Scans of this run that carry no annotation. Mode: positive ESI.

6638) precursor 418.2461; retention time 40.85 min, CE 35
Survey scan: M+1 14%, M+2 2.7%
- s above 50% of base peak: 366.0761
- w below 15%: 330.1631,383.0869,383.8434

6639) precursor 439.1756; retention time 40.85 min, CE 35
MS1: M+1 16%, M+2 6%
- s above 50% of base peak: 421.2364

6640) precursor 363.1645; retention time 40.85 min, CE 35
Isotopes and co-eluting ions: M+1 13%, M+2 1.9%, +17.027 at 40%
- s above 50% of base peak: 147.0157
- m 15-50%: 189.0952,191.0530,234.9438
- w below 15%: 145.0838,233.0145,277.0052,307.2112,321.1229,323.2883,347.1938

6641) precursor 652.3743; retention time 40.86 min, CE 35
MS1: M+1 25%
- s above 50% of base peak: 473.2395,474.1890
- w below 15%: 264.9846,386.1981

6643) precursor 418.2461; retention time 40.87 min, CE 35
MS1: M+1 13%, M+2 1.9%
- s above 50% of base peak: 366.1624
- w below 15%: 365.3510,383.2465,384.0719,401.1031

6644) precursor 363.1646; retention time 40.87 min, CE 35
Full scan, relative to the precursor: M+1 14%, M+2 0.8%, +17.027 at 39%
- s above 50% of base peak: 147.0303
- m 15-50%: 189.0695,191.0124,234.8704
- w below 15%: 145.0276,233.0503,277.0083,321.0799,322.8989

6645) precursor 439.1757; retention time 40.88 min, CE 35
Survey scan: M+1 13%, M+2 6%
- s above 50% of base peak: 421.2729

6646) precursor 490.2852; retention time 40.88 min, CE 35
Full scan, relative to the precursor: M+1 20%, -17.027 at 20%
- s above 50% of base peak: 473.1723
- w below 15%: 455.1752

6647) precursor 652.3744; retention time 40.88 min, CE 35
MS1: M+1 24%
- s above 50% of base peak: 474.1787
- m 15-50%: 473.2173

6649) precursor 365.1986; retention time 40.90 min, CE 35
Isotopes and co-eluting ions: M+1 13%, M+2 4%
- s above 50% of base peak: 146.9184
- m 15-50%: 189.0975,191.0235,234.9348
- w below 15%: 144.9472,233.0111,277.0606,321.0823

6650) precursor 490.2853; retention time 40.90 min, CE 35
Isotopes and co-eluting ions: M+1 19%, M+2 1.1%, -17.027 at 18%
- s above 50% of base peak: 473.1522
- w below 15%: 455.1582

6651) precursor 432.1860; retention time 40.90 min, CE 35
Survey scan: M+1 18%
- s above 50% of base peak: 365.1357,378.9272,415.2729
- m 15-50%: 149.1067,249.1512,361.2767
- w below 15%: 131.0986,147.0253,165.9445,173.1688,284.1561,343.1405,377.9837,396.4450,414.2003

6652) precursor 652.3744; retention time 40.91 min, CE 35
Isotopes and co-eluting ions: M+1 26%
- s above 50% of base peak: 473.3317,474.2128

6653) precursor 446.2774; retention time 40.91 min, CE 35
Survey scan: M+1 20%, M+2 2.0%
- s above 50% of base peak: 365.0462
- w below 15%: 146.9583,234.9196

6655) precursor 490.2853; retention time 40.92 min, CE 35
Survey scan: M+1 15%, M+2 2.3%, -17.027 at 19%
- s above 50% of base peak: 473.1668
- w below 15%: 455.1420

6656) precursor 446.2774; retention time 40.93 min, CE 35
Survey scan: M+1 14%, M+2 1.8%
- s above 50% of base peak: 365.1140
- w below 15%: 146.9386,235.0034

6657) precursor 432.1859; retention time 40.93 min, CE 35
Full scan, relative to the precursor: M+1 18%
- s above 50% of base peak: 365.0638,415.1099
- m 15-50%: 149.0422,361.2151,378.8148
- w below 15%: 147.0125,234.8893,248.9474,284.1091,341.3177,396.1254

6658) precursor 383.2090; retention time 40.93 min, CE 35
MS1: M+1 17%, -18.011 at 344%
- s above 50% of base peak: 207.1703,299.2737,365.1823,374.8462
- m 15-50%: 200.9661,276.1866,321.1843,322.9645,334.2120,347.3086,351.0780,354.0527,354.8824
- w below 15%: 262.1013,289.0963,327.0090,337.0506

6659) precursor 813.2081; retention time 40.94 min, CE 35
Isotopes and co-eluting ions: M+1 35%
- s above 50% of base peak: 271.0336,433.1103,434.0923,682.1369
- m 15-50%: 272.1373,681.0657
- w below 15%: 519.2031,520.2053,565.0390,566.2177,595.1035,596.1588,638.2331,651.2536,652.1518,664.2841,728.1179,796.0127

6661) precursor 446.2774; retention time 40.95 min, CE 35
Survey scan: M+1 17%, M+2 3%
- s above 50% of base peak: 365.0927
- w below 15%: 147.0063,234.9953

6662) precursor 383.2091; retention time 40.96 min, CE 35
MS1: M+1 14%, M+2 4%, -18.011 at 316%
- s above 50% of base peak: 207.2429,336.9771,355.3221,365.3008,373.7806
- m 15-50%: 150.9127,163.9295,187.2251,213.0431,241.2166,262.8900,280.3514,299.0597,305.3802,310.9412,339.3671,347.0265
- w below 15%: 325.2670

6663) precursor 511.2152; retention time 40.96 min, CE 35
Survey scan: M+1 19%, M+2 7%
- s above 50% of base peak: 453.2934
- w below 15%: 492.3016,493.2762

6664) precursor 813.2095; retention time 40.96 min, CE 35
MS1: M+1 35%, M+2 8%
- s above 50% of base peak: 433.2148,434.1058,682.1384
- m 15-50%: 271.0269,272.0654,566.2121,681.0911
- w below 15%: 519.3417,520.2595,565.0326,595.0554,596.1574,638.1640,652.1038,664.2376,728.0335,796.2224

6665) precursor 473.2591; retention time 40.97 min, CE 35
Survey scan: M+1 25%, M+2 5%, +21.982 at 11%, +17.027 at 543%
- s above 50% of base peak: 235.0030,455.0525
- m 15-50%: 147.0026,176.9576,191.0596,207.0962,221.0724,265.0936,279.0982,322.9625,367.1093,371.2498,411.2022,427.2037,429.2638
- w below 15%: 309.0394,341.1403,385.0721

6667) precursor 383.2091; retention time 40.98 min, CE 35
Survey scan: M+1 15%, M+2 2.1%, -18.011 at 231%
- s above 50% of base peak: 170.9666,207.1698,283.2530,337.0667,351.1346,355.2677,365.1075,368.2071
- m 15-50%: 261.0950,263.0193,290.8989,294.2485,296.7599,304.6922,323.3985,341.1360,353.1827,360.1618

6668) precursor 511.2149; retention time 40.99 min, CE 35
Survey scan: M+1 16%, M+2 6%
- s above 50% of base peak: 453.2632
- w below 15%: 454.3710,474.2811,492.2592,493.3148

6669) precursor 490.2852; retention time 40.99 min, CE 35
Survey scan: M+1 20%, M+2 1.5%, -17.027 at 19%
- s above 50% of base peak: 474.1051
- w below 15%: 456.1860

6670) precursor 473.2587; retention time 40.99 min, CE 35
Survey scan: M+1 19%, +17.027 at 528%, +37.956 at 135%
- s above 50% of base peak: 279.0945,455.2769
- m 15-50%: 147.0016,177.0394,190.9908,206.9748,221.1141,235.1550,323.1119,353.1870,367.1763,385.2353,411.1102,427.2506,429.1111
- w below 15%: 265.2995,437.2010,454.6563

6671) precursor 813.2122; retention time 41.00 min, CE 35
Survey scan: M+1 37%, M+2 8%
- s above 50% of base peak: 271.0744,433.0892,434.1895,566.1800,682.1314
- m 15-50%: 272.1382,565.1365,681.1596,728.1928
- w below 15%: 317.1677,318.1280,520.1548,548.1171,595.1781,596.2170,638.0850,652.1303,796.0118

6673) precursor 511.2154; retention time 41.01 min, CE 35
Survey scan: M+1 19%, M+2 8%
- s above 50% of base peak: 453.2864
- w below 15%: 454.1657,492.3532,493.2409

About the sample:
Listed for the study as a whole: Petroselinum crispum, blank sample
Acquired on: LTQ-FT (Thermo Fisher Scientific)
This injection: treatment: greenhouse grown; tissue: shoot; organism: Petroselinum crispum; cultivar: Paramount
Title: LC-MS analysis of parsley
